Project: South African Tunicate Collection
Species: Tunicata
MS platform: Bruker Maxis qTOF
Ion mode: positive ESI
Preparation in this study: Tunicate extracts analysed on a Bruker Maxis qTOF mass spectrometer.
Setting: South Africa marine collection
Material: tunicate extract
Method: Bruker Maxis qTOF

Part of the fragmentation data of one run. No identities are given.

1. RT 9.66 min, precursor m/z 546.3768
major at m/z 133.0658, 161.0679, 207.0629, 223.0896, 225.0733, 243.0861, 276.1550, 434.2539, 544.3611, 546.3759.

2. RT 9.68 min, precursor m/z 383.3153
major at m/z 383.3119.
minor at m/z 105.0683, 107.0868, 160.1278, 271.2002, 273.2129, 331.3596, 363.3019, 366.3182, 381.3116.

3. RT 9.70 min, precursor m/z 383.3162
major at m/z 211.1505, 367.3428, 381.3091, 383.3127.
minor at m/z 129.0686, 131.0850, 145.1000, 157.1001, 363.3181, 365.3199.

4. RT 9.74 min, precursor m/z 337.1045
major at m/z 335.2980, 337.1040.
minor at m/z 161.1386, 163.1453, 215.8751, 273.2261, 277.2514, 281.2795, 293.1664, 335.1797.

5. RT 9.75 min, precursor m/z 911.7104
major at m/z 467.3489, 468.3544, 911.7119.
minor at m/z 204.0863, 378.3301, 469.3494, 475.4085, 485.3625, 501.3017, 546.3826.

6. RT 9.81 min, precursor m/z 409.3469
major at m/z 250.1728, 391.3345, 392.3374, 393.3387, 407.2787.
minor at m/z 173.0948, 195.1161, 235.1484, 269.1890, 409.3456.

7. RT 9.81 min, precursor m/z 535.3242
major at m/z 153.0553, 213.0763, 251.2375, 535.3239.
minor at m/z 109.0708, 150.0975, 177.0574, 276.1225, 353.1660, 533.3713.

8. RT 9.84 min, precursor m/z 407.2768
major at m/z 391.3348, 392.3381, 407.2767.
minor at m/z 91.0528, 157.1030, 223.1438, 237.1632, 249.1681, 250.1761, 295.1460.

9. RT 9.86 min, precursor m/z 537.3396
major at m/z 149.0540, 213.0733, 236.1306, 276.1223, 277.1252, 535.3260, 537.3387.
minor at m/z 167.0730, 208.1379, 287.2312.

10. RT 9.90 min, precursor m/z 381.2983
major at m/z 195.1133, 223.1450, 363.3032, 364.3072, 381.2978.
minor at m/z 157.0985, 209.1302, 235.1480, 250.1726, 251.1716.

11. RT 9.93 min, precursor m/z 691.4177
major at m/z 184.0732, 691.4179.
minor at m/z 164.1161, 220.1789, 280.1300, 333.1665, 335.1699, 446.1895, 689.4219, 689.4869.

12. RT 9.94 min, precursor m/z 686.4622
major at m/z 205.1190, 219.1713, 220.1731, 279.1202, 280.1229, 335.1834, 445.1870, 446.1954, 501.2417, 686.4685.

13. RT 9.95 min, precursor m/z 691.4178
major at m/z 184.0728, 691.4174.
minor at m/z 185.0750, 333.1684, 334.1652, 338.1021, 428.1927, 464.3069, 687.4712, 689.4499.

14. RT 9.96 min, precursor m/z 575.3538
major at m/z 251.0916, 295.2622, 403.2103, 573.4311, 575.3549.
minor at m/z 177.0935, 463.2290, 463.2777, 515.3174, 516.3387.

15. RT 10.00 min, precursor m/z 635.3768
major at m/z 205.0843, 251.0905, 269.1037, 635.3763.
minor at m/z 187.0778, 215.0711, 233.0819, 515.3329, 632.4103, 633.4151.

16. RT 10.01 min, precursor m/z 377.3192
major at m/z 157.0995, 159.1141, 375.3085, 377.3173.
minor at m/z 115.0216, 121.1218, 149.1375, 158.1062, 183.1196, 184.0695.

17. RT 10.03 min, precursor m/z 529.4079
major at m/z 133.0648, 151.0736, 161.0592, 179.0726, 183.0635, 207.0648, 225.0753, 281.1362, 355.2089, 529.4053.

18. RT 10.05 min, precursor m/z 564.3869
major at m/z 240.1210, 258.1340, 370.2565, 564.3851.
minor at m/z 174.0749, 241.1225, 392.2417, 482.3772, 504.3675, 562.3962.

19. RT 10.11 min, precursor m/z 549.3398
major at m/z 185.0789, 225.0778, 546.3785, 547.3808, 549.3384.
minor at m/z 121.0613, 167.0696, 207.0651, 281.1302, 439.2325.

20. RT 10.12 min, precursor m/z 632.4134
major at m/z 211.0943, 244.1289, 293.1704, 629.4142, 630.4022, 632.4101.
minor at m/z 262.1420, 290.1361, 520.2771, 572.3904.

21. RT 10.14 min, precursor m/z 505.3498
major at m/z 503.3351, 505.3488.
minor at m/z 119.1099, 223.0914, 247.1279, 280.1065, 341.2924, 393.2301, 394.2169, 503.2901.

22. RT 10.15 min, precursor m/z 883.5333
major at m/z 451.3188, 452.3193, 883.5310.
minor at m/z 453.3231, 463.2982, 469.3280, 470.3353, 879.6359, 880.6499, 881.6357.

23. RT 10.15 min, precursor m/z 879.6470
major at m/z 451.3174, 452.3201, 879.6399.
minor at m/z 377.3160, 378.3256, 447.3215, 448.3271, 463.2960, 469.3265, 471.2360.

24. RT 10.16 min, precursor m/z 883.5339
major at m/z 451.3162, 452.3203, 883.5349.
minor at m/z 455.2857, 469.3252, 470.3348, 546.3170, 879.6610, 880.6375, 881.6481.

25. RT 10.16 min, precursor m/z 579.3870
major at m/z 576.3854, 577.3718, 579.3857.
minor at m/z 238.1024, 353.1181, 368.2359, 421.2534, 449.2485, 465.2455, 576.5071.

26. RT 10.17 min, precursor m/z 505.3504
major at m/z 503.3315, 505.3492.
minor at m/z 205.2015, 209.1893, 219.0836, 226.9719, 281.1040, 391.2057, 394.2300, 463.3482.

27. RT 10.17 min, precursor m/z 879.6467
major at m/z 184.0738, 451.3169, 452.3229, 879.6346.
minor at m/z 377.3174, 378.3245, 415.1742, 441.3766, 469.3247, 749.4156.

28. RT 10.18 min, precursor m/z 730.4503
major at m/z 184.0725, 272.1673, 300.1588, 670.4286, 730.4520.
minor at m/z 318.1706, 346.1667, 498.2817, 560.3292, 672.4478.

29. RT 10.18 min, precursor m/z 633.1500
major at m/z 293.1711, 631.3952, 633.1503.
minor at m/z 223.0614, 225.0400, 248.1290, 371.0988, 372.1034, 373.0993, 374.1025.

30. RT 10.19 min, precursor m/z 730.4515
major at m/z 184.0738, 306.1704, 670.4340, 730.4481.
minor at m/z 260.1613, 282.1471, 318.1739, 324.1838, 346.1671, 671.4448.

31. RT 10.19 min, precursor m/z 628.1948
major at m/z 223.0638, 285.0111, 299.0628, 355.0689, 356.0701, 357.0672, 371.1005, 372.1014, 373.0965, 445.1173.

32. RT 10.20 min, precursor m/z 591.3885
major at m/z 299.0628, 355.0729, 356.0696, 357.0648, 478.2819, 589.4199, 591.3836.
minor at m/z 262.1855, 449.4054, 531.3534.

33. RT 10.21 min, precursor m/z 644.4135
major at m/z 280.1536, 474.2780, 534.3030, 644.4120.
minor at m/z 234.1494, 256.1328, 302.1323, 320.1467, 532.2915, 586.4014.

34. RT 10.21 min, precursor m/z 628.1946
major at m/z 223.0643, 225.0435, 285.0105, 297.0808, 299.0622, 355.0695, 371.1016, 372.1010, 373.0954, 445.1161.

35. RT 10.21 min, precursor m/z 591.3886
major at m/z 239.0936, 355.0692, 591.3889.
minor at m/z 266.9968, 333.1568, 479.2650, 480.2608, 588.5366, 589.4298, 589.4692.

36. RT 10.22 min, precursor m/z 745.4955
major at m/z 184.0744, 551.3625, 685.4684, 745.4948.
minor at m/z 185.0782, 277.1056, 278.1584, 285.1451, 552.3823, 663.4883.

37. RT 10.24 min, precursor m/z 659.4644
major at m/z 279.0844, 354.1545, 599.4407, 659.4665.
minor at m/z 280.0871, 297.0919, 465.2851, 577.4608, 602.4241, 603.3990.

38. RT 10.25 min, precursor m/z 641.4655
major at m/z 234.1501, 256.1330, 280.1516, 320.1460, 376.2188, 472.2671, 474.2814, 532.2941, 584.3870, 586.4059.

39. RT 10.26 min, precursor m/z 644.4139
major at m/z 234.1480, 644.4112.
minor at m/z 262.1414, 280.1535, 320.1471, 472.2697, 532.2878, 534.3048, 584.3942, 642.4231.

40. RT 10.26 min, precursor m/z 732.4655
major at m/z 184.0736, 730.4462, 732.4646.
minor at m/z 249.1070, 260.1644, 306.1665, 346.1591, 499.2883, 612.4218, 671.4363.

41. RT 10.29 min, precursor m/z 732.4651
major at m/z 184.0723, 306.1684, 477.3221, 672.4456, 730.4456, 732.4667.
minor at m/z 242.1534, 258.1469, 260.1632, 673.4375.

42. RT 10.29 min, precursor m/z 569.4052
major at m/z 135.0804, 161.0584, 163.0741, 181.0477, 207.0655, 235.0600, 253.0704, 271.0818, 309.1326, 327.1427.

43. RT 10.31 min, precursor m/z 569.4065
major at m/z 161.0585, 163.0733, 181.0488, 207.0648, 209.0786, 235.0616, 253.0713, 254.0726, 309.1328, 327.1425.

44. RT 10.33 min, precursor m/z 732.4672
major at m/z 184.0727, 288.1633, 306.1707, 477.3202, 560.3202, 672.4467, 730.4451, 732.4671.
minor at m/z 277.1387, 673.4486.

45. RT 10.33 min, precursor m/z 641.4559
major at m/z 234.1542, 262.1409, 280.1548, 298.1661, 340.1758, 472.2658, 474.2773, 477.3189, 586.4059, 641.4499.

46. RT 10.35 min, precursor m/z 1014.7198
major at m/z 477.3169, 560.3920, 561.3941, 563.3544.
minor at m/z 478.3217, 558.3748, 559.3768, 562.3970, 564.3559.

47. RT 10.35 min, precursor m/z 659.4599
major at m/z 333.1430, 659.4601.
minor at m/z 223.1447, 269.1490, 279.0857, 357.2540, 417.2715, 547.3376, 577.4606, 599.4376.

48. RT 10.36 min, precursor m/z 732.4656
major at m/z 184.0739, 306.1672, 477.3217, 672.4466, 730.4417, 732.4637.
minor at m/z 171.0686, 260.1633, 500.2893, 728.4962.

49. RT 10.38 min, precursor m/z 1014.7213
major at m/z 560.3926, 561.3951.
minor at m/z 477.3166, 558.3763, 562.3970, 563.3549.

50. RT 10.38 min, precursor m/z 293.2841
major at m/z 293.2834.
minor at m/z 113.0949, 126.0989, 155.1059, 168.0838, 209.1922, 235.2041, 277.1918, 291.2325, 291.2682.

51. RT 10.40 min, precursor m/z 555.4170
major at m/z 190.1244, 206.1191, 236.1284, 254.1372, 366.2613, 391.2807, 392.2780, 555.4130.
minor at m/z 252.1219, 303.1586.

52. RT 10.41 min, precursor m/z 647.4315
major at m/z 216.1344, 244.1318, 337.1022, 472.2685, 526.3891, 586.4099, 587.4053, 644.4096, 645.4205, 647.4285.

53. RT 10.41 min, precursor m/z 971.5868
major at m/z 259.1669, 660.4698, 677.4027, 938.5888, 939.5878, 940.5883, 971.5873.
minor at m/z 561.3944, 734.4279, 968.6382.

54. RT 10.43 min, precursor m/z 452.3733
major at m/z 136.1116, 210.1109, 211.1156, 228.1236, 413.2642, 414.2711.
minor at m/z 150.0900, 155.1043, 164.1072, 171.0665.

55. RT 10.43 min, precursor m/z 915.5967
major at m/z 259.1701, 260.1747.
minor at m/z 203.1064, 413.2668, 565.9503, 677.9759, 803.4709, 860.5472, 897.5836, 915.5866.

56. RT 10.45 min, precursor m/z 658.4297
major at m/z 658.4283.
minor at m/z 228.1381, 246.1483, 256.1339, 274.1447, 292.1540, 293.1564, 426.2600, 486.2826, 598.4062.

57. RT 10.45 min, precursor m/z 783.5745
major at m/z 391.2810, 393.2968, 394.3006, 413.2650, 414.2678.
minor at m/z 301.1423, 392.2850, 415.2711.

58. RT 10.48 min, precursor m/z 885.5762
major at m/z 413.2671, 491.3282, 495.2985, 496.2993, 885.5776.
minor at m/z 289.2300, 414.2764, 497.3019, 573.3953, 883.5844.

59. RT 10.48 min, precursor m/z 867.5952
major at m/z 477.3189, 478.3210.
minor at m/z 153.0520, 301.1397, 365.1907, 413.2669, 414.2616, 474.3554, 475.3579, 479.3220.

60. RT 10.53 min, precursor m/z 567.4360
major at m/z 202.1228, 248.1279, 249.1314, 266.1382, 378.2621, 400.2447.
minor at m/z 174.1295, 175.1124, 220.1340, 267.1429.
